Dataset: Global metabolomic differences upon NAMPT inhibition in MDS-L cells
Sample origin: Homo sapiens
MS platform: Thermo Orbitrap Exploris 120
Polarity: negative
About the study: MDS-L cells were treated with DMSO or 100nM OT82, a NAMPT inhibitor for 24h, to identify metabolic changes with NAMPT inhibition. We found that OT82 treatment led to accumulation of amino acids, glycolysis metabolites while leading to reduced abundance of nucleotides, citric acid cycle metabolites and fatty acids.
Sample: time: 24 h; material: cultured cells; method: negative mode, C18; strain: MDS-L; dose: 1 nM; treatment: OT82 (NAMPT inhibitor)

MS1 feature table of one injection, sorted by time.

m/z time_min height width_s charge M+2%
865.572 2.82 4.9e4 6 - -
98.025 2.82 4.4e4 17 - -
130.931 2.82 4.3e4 4 - -
369.268 2.82 3.8e4 3 - -
495.318 2.82 3.7e4 3 - -
561.438 2.82 3.3e4 4 - -
229.072 2.82 7.4e4 4 - -
241.996 2.82 5.6e4 7 - -
513.365 2.82 5.5e4 6 - -
137.024 2.82 5.2e4 9 - -
481.302 2.82 4.6e4 4 - -
122.025 2.82 4.2e4 2 - -
479.356 2.82 3.6e4 7 - -
473.283 2.82 3.2e4 2 - -
537.384 2.83 2.1e5 41 - -
535.413 2.83 1.2e5 2 - -
112.955 2.83 1.0e5 14 - -
670.300 2.83 9.2e4 9 - -
487.268 2.83 7.2e4 1 - -
221.082 2.83 6.3e4 7 - -
614.563 2.83 5.7e4 12 - -
369.259 2.83 5.7e4 14 - -
168.034 2.83 5.1e4 9 - -
137.987 2.83 4.4e4 7 - -
415.307 2.83 4.4e4 2 - -
392.284 2.83 4.1e4 4 - -
211.060 2.83 4.1e4 4 - -
540.271 2.83 3.8e4 2 - -
395.293 2.83 3.1e4 3 - -
143.108 2.83 2.9e4 5 - -
185.045 2.83 3.6e4 6 - -
138.020 2.83 3.0e4 2 - -
211.134 2.83 2.9e4 3 - -
158.975 2.83 5.5e4 10 - -
345.155 2.83 3.6e4 17 - -
221.067 2.83 3.6e4 5 - -
248.582 2.84 9.6e4 2 - -
159.919 2.84 3.1e4 2 - -
257.067 2.84 2.9e4 2 - -
146.962 2.84 4.8e4 8 - -
433.335 2.84 4.4e4 4 - -
501.398 2.84 4.4e4 2 - -
96.009 2.84 3.8e4 5 - -
203.074 2.84 3.2e4 2 - -
804.575 2.84 2.9e4 7 - -
217.072 2.85 6.9e4 3 - -
128.933 2.85 4.2e4 9 - -
227.129 2.85 3.7e4 10 - -
616.357 2.85 3.2e4 10 - -
116.951 2.85 3.0e4 3 - -
365.247 2.85 1.8e5 2 - -
66.018 2.85 6.0e4 4 - -
747.517 2.85 5.7e4 5 - -
201.040 2.85 3.8e4 4 - -
116.894 2.85 3.3e4 3 - -
116.904 2.85 3.0e4 3 - -
299.259 2.86 1.0e5 3 - -
122.024 2.86 4.4e4 6 - -
306.201 2.86 3.6e4 2 - -
299.113 2.86 3.0e4 6 - -
450.297 2.86 5.9e4 9 - -
95.952 2.86 4.6e4 2 - -
680.478 2.86 4.2e4 7 - -
136.893 2.86 4.1e4 3 - -
571.513 2.87 3.9e5 2 1 -
99.926 2.87 2.9e5 1 - -
156.945 2.87 2.7e5 26 - -
130.957 2.87 4.4e4 8 - -
212.979 2.87 4.1e4 8 - -
357.155 2.87 3.2e4 3 - -
337.205 2.87 1.6e5 2 - -
323.220 2.87 1.3e5 2 - -
305.249 2.87 1.3e5 2 1 -
203.056 2.87 6.6e4 16 - -
257.176 2.87 5.5e4 3 - -
538.377 2.87 4.9e4 7 - -
141.924 2.87 4.8e4 21 - -
750.544 2.87 4.4e4 11 - -
446.170 2.87 4.4e4 6 - -
715.610 2.87 4.2e4 2 - -
614.563 2.87 4.1e4 3 - -
501.282 2.87 4.0e4 3 - -
317.161 2.87 4.0e4 14 - -
136.991 2.87 3.9e4 9 - -
116.910 2.87 3.3e4 4 - -
118.005 2.87 3.3e4 3 - -
793.581 2.87 3.0e4 2 - -
116.945 2.87 4.5e4 3 - -
73.030 2.87 4.0e4 13 - -
229.145 2.87 3.5e4 9 - -
116.964 2.87 3.1e4 4 - -
116.972 2.88 1.9e5 45 - -
315.145 2.88 6.1e4 6 - -
249.078 2.88 4.8e4 2 - -
339.327 2.88 4.5e4 4 - -
524.277 2.88 4.3e4 3 - -
180.957 2.88 4.0e4 6 - -
279.164 2.88 3.9e4 14 - -
535.349 2.88 3.8e4 1 - -
275.114 2.88 3.4e4 7 - -
207.106 2.88 3.3e4 2 - -
221.800 2.88 4.4e4 6 - -
227.074 2.88 4.1e4 12 - -
233.103 2.88 4.0e4 7 - -
272.971 2.88 3.1e4 5 - -
500.278 2.89 1.1e5 6 - -
239.093 2.89 3.8e4 7 - -
199.170 2.89 3.6e4 10 - -
329.124 2.89 3.3e4 1 - -
585.360 2.89 3.0e4 2 - -
415.306 2.89 2.9e4 2 - -
99.926 2.89 2.7e5 2 - -
171.832 2.89 5.2e4 9 - -
425.185 2.89 4.8e4 14 - -
113.024 2.89 3.5e4 2 - -
130.931 2.89 3.0e4 2 - -
746.513 2.90 5.5e4 3 - -
158.911 2.90 3.7e4 4 - -
393.312 2.90 3.6e4 4 - -
595.370 2.90 2.9e4 3 - -
129.976 2.90 4.2e4 11 - -
527.253 2.90 3.3e4 4 - -
133.992 2.91 9.7e4 8 - -
185.045 2.91 4.5e4 4 - -
257.067 2.91 4.0e4 6 - -
83.050 2.91 3.6e4 5 - -
255.197 2.91 3.5e4 5 - -
116.894 2.91 3.3e4 3 - -
445.336 2.91 3.3e4 2 - -
269.249 2.91 5.7e4 5 - -
788.545 2.91 4.7e4 3 - -
701.539 2.91 3.5e4 2 - -
425.258 2.91 3.4e4 5 - -
299.044 2.91 3.4e4 2 - -
329.161 2.91 3.1e4 5 - -
478.390 2.92 7.8e4 8 - -
464.375 2.92 4.1e4 2 - -
687.579 2.92 3.8e4 2 - -
793.580 2.92 3.1e4 2 - -
381.337 2.92 7.3e4 3 - -
399.097 2.92 6.8e4 2 - -
257.139 2.92 4.0e4 10 - -
501.398 2.92 3.1e4 3 - -
127.001 2.92 4.1e5 5 - -
118.970 2.92 9.4e4 18 - -
134.047 2.92 3.7e4 3 - -
249.078 2.92 3.6e4 3 - -
237.099 2.92 3.1e4 2 - -
365.343 2.93 8.4e4 6 - -
169.087 2.93 4.0e4 5 - -
161.936 2.93 3.7e4 7 - -
459.118 2.93 3.3e4 2 - -
145.027 2.93 3.3e4 9 - -
99.926 2.93 3.1e5 3 - -
84.009 2.93 4.6e4 4 - -
487.419 2.93 3.6e4 2 - -
136.893 2.93 3.3e4 3 - -
116.954 2.93 3.2e4 2 - -
307.095 2.93 3.2e4 3 - -
268.236 2.93 3.2e4 3 - -
162.866 2.93 3.1e4 9 - -
96.020 2.93 3.1e4 8 - -
79.018 2.93 3.0e4 4 - -
408.269 2.93 2.9e4 2 - -
157.872 2.94 6.5e4 1 - -
171.030 2.94 6.1e4 5 - -
513.355 2.94 5.0e4 11 - -
222.125 2.94 4.7e4 12 - -
165.056 2.94 4.0e4 2 - -
395.293 2.94 3.9e4 11 - -
536.406 2.94 3.7e4 8 - -
116.946 2.94 3.6e4 8 - -
671.297 2.94 3.3e4 9 - -
271.228 2.94 3.0e4 2 - -
372.294 2.94 3.4e5 5 - -
305.249 2.94 1.6e5 2 1 -
110.976 2.94 1.0e5 9 - -
571.325 2.94 4.4e4 6 - -
117.019 2.94 4.2e4 13 - -
221.067 2.94 3.6e4 10 - -
594.220 2.94 3.5e4 2 - -
163.912 2.95 3.2e4 2 - -
332.268 2.95 6.6e4 1 - -
149.945 2.95 4.9e4 6 - -
479.356 2.95 4.1e4 3 - -
331.264 2.96 1.7e5 2 - -
276.054 2.96 3.4e4 3 - -
306.201 2.96 4.0e4 2 - -
160.869 2.96 3.9e4 2 - -
211.988 2.96 3.8e4 5 - -
392.283 2.96 3.4e4 5 - -
329.161 2.96 3.2e4 2 - -
145.039 2.96 3.0e4 2 - -
97.931 2.96 2.9e4 3 - -
66.018 2.96 6.5e4 3 - -
249.153 2.96 3.2e4 13 - -
367.215 2.96 3.1e4 2 - -
597.528 2.97 1.0e5 2 1 -
819.595 2.97 5.6e4 4 - -
241.996 2.97 5.1e4 4 - -
349.236 2.97 4.6e4 2 - -
464.375 2.97 3.6e4 2 - -
876.506 2.97 3.5e4 6 - -
211.134 2.97 3.3e4 2 - -
271.082 2.97 3.0e4 3 - -
243.160 2.97 4.9e4 5 - -
720.497 2.97 4.8e4 10 - -
185.045 2.97 3.8e4 3 - -
417.211 2.98 4.1e4 7 - -
240.081 2.98 3.9e4 8 - -
160.911 2.98 3.7e4 8 - -
138.020 2.98 3.1e4 7 - -
122.025 2.98 3.1e4 2 - -
196.028 2.98 5.2e4 6 - -
288.778 2.98 4.9e4 3 - -
113.024 2.98 4.1e4 4 - -
275.114 2.98 3.8e4 6 - -
126.905 2.99 6.6e4 11 - -
367.270 2.99 6.2e4 14 - -
285.134 2.99 3.4e4 3 - -
373.297 2.99 7.2e4 3 - -
473.283 2.99 4.1e4 3 - -
499.364 2.99 4.1e4 2 - -
201.040 2.99 4.0e4 4 - -
239.060 2.99 3.3e4 3 - -
287.150 3.00 3.4e4 3 - -
393.312 3.00 3.2e4 5 - -
134.047 3.00 2.8e4 3 - -
113.061 3.00 4.3e4 13 - -
341.270 3.00 4.3e4 2 - -
641.591 3.00 4.3e4 5 1 -
116.910 3.00 4.0e4 1 - -
451.291 3.00 4.0e4 5 - -
116.908 3.00 3.7e4 3 - -
297.244 3.00 3.6e4 4 - -
202.906 3.00 3.6e4 2 - -
116.950 3.00 3.5e4 6 - -
618.485 3.00 3.1e4 8 - -
311.296 3.01 2.7e5 5 1 -
351.203 3.01 6.1e4 11 - -
331.140 3.01 5.5e4 12 - -
248.973 3.01 5.0e4 6 - -
185.045 3.01 4.9e4 3 - -
515.282 3.01 4.7e4 4 - -
289.129 3.01 4.3e4 12 - -
317.124 3.01 4.1e4 14 - -
679.547 3.01 3.8e4 6 - -
269.103 3.01 3.6e4 3 - -
143.108 3.01 3.1e4 2 - -
509.261 3.01 3.1e4 2 - -
82.029 3.01 2.9e4 3 - -
79.018 3.01 3.6e4 2 - -
466.310 3.01 3.6e4 2 - -
217.108 3.02 4.4e4 18 - -
367.215 3.02 4.0e4 3 - -
95.952 3.02 3.5e4 3 - -
99.926 3.02 3.5e5 8 - -
115.950 3.02 3.4e4 3 - -
538.377 3.02 3.2e4 3 - -
180.957 3.02 2.9e4 3 - -
171.832 3.03 5.2e4 4 - -
320.190 3.03 4.9e4 7 - -
354.204 3.03 4.6e4 24 - -
136.991 3.03 3.7e4 5 - -
223.028 3.03 2.9e4 2 - -
259.865 3.03 2.9e4 2 - -
135.043 3.03 4.9e4 18 - -
96.009 3.03 4.4e4 2 - -
113.024 3.03 3.4e4 2 - -
654.461 3.03 3.1e4 2 - -
169.051 3.04 5.8e4 2 - -
155.035 3.04 4.5e4 8 - -
231.051 3.04 4.1e4 9 - -
366.222 3.04 4.1e4 9 - -
99.045 3.04 4.1e4 10 - -
788.544 3.04 4.0e4 5 - -
128.942 3.04 3.9e4 19 - -
169.087 3.04 3.9e4 7 - -
83.025 3.05 1.5e5 1 - -
113.061 3.05 4.0e4 2 - -
128.933 3.05 3.5e4 5 - -
184.916 3.05 3.1e4 5 - -
729.265 3.05 2.8e4 2 - -
146.966 3.05 1.5e5 47 - -
116.952 3.05 4.0e4 4 - -
403.289 3.05 3.4e4 4 - -
116.905 3.05 3.1e4 3 - -
338.761 3.05 3.4e4 8 - -
614.563 3.06 4.5e4 3 - -
169.834 3.06 1.2e5 13 - -
241.072 3.06 8.0e4 2 - -
307.195 3.06 4.9e4 5 - -
171.832 3.06 4.2e4 2 - -
321.210 3.06 4.1e4 7 - -
357.280 3.06 3.5e4 1 - -
301.238 3.07 1.5e5 2 1 -
429.213 3.07 7.2e4 3 - -
291.210 3.07 6.8e4 1 - -
147.019 3.07 6.6e4 4 - -
241.996 3.07 5.6e4 4 - -
116.964 3.07 5.3e4 4 - -
789.592 3.07 5.3e4 2 - -
249.985 3.07 5.3e4 29 - -
75.009 3.07 4.2e4 9 - -
157.872 3.07 4.0e4 2 - -
122.024 3.07 3.9e4 5 - -
421.148 3.07 3.9e4 6 - -
729.626 3.07 3.6e5 3 1 17
495.318 3.07 1.9e5 2 1 -
167.837 3.07 1.5e5 10 - -
561.438 3.07 1.1e5 3 1 -
303.109 3.07 7.3e4 4 - -
807.602 3.07 7.1e4 2 - -
355.158 3.07 6.3e4 1 - -
446.170 3.07 5.6e4 2 - -
513.366 3.07 4.9e4 10 - -
212.979 3.07 4.8e4 7 - -
468.281 3.07 4.0e4 7 - -
663.506 3.07 3.9e4 2 - -
116.963 3.07 3.9e4 10 - -
419.239 3.07 3.9e4 4 - -
365.137 3.07 3.1e4 3 - -
395.151 3.08 2.6e5 3 1 -
323.220 3.08 2.3e5 2 - -
313.192 3.08 1.9e5 3 1 52
135.971 3.08 9.9e4 31 - -
613.560 3.08 9.7e4 4 - -
261.098 3.08 5.8e4 12 - -
487.268 3.08 5.0e4 6 - -
127.077 3.08 4.9e4 4 - -
189.077 3.08 3.7e4 6 - -
139.007 3.08 3.5e4 2 - -
257.067 3.08 3.4e4 6 - -
340.211 3.08 1.6e5 3 - -
93.021 3.08 1.6e5 38 - -
129.019 3.08 1.5e5 52 - -
162.914 3.08 1.4e5 4 - -
155.866 3.08 6.8e4 3 - -
704.569 3.08 5.8e4 6 - -
227.015 3.08 5.6e4 8 - -
271.082 3.08 4.7e4 4 - -
185.045 3.08 4.6e4 7 - -
288.778 3.08 4.3e4 4 - -
84.009 3.08 4.3e4 3 - -
317.161 3.08 4.1e4 3 - -
249.153 3.08 4.0e4 12 - -
128.933 3.08 3.6e4 4 - -
302.073 3.08 3.4e4 4 - -
112.999 3.08 3.4e4 5 - -
594.219 3.08 2.9e4 3 - -
80.965 3.08 2.8e4 2 - -
115.921 3.09 9.4e4 4 - -
671.297 3.09 4.9e4 6 - -
276.054 3.09 4.2e4 9 - -
353.210 3.09 3.8e4 4 - -
118.016 3.09 1.0e5 73 - -
160.911 3.09 5.5e4 7 - -
201.113 3.09 4.4e4 2 - -
746.513 3.09 4.4e4 17 - -
115.004 3.10 5.6e4 43 - -
315.145 3.10 4.4e4 8 - -
243.160 3.10 3.5e4 5 - -
417.211 3.10 3.2e4 5 - -
116.895 3.10 3.1e4 2 - -
369.267 3.10 2.9e4 3 - -
231.051 3.10 3.7e4 2 - -
116.904 3.10 3.6e4 4 - -
451.291 3.10 3.5e4 2 - -
138.890 3.10 3.3e4 3 - -
257.176 3.10 2.8e4 8 - -
559.471 3.11 6.9e4 2 - -
349.236 3.11 6.2e4 2 - -
116.911 3.11 4.4e4 3 - -
716.523 3.11 4.2e4 7 - -
876.506 3.11 4.1e4 5 - -
285.098 3.11 4.1e4 8 - -
221.067 3.11 3.4e4 6 - -
96.009 3.11 3.3e4 6 - -
272.820 3.11 3.1e4 2 - -
229.145 3.11 3.0e4 2 - -
259.865 3.11 2.8e4 3 - -
377.236 3.11 1.9e5 2 - -
242.176 3.11 1.1e5 2 - -
119.933 3.11 8.7e4 18 - -
421.166 3.11 8.5e4 1 - -
755.641 3.11 8.4e4 2 1 -
572.481 3.11 5.6e4 6 - -
317.225 3.11 4.7e4 2 - -
521.334 3.11 4.5e4 2 - -
680.478 3.11 3.7e4 5 - -
79.018 3.11 3.3e4 7 - -
199.851 3.11 3.2e4 2 - -
470.261 3.11 3.0e4 3 - -
372.294 3.12 3.4e5 2 1 -
516.391 3.12 2.6e5 1 1 -
363.252 3.12 2.2e5 2 1 -
174.887 3.12 1.6e5 21 - -
124.002 3.12 1.1e5 2 - -
79.030 3.12 8.1e4 2 - -
299.149 3.12 4.5e4 2 - -
